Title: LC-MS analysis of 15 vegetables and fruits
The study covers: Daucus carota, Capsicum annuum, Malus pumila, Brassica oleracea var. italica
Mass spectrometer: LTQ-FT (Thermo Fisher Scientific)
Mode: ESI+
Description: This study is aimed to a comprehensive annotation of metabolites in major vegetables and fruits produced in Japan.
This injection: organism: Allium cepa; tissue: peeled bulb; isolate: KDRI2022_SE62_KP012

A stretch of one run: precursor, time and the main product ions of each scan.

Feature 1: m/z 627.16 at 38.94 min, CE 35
mz,intensity
303.08,92
465.14,100

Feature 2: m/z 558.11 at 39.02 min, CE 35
mz,intensity
208.95,3
339.02,30
393.07,7
428.96,46
450.13,3
468.05,100
483.06,8

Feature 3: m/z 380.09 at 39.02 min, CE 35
mz,intensity
187.95,3
188.97,3
251.02,58
251.97,100
305.98,12

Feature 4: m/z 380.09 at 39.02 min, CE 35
mz,intensity
189.99,4
250.93,15
251.97,19
252.99,100
307.07,9

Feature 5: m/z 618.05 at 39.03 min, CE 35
mz,intensity
209.90,6
339.07,57
386.07,7
488.96,100
542.98,12

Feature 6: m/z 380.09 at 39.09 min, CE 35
mz,intensity
188.98,4
251.02,52
252.00,100
305.98,11
363.06,3

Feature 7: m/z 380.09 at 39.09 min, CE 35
mz,intensity
190.01,5
250.99,19
252.01,28
252.97,100
306.97,8

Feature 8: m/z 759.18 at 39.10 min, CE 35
mz,intensity
251.04,13
380.02,100

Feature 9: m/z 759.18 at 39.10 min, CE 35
mz,intensity
251.10,16
281.05,9
341.05,11
380.10,100
381.18,30
406.41,9
411.12,11
504.14,4
513.45,8
523.41,4
627.42,8
671.37,6
679.20,3
682.77,31
709.03,8
710.82,21
714.11,6
728.54,12
741.14,86

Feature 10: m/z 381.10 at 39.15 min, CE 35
mz,intensity
187.95,3
189.00,3
250.95,54
251.99,100
305.06,3
306.06,9

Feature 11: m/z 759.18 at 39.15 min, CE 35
mz,intensity
251.02,13
305.07,4
380.07,100

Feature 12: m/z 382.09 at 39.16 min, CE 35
mz,intensity
189.93,4
251.00,20
252.00,30
252.94,100
306.97,8
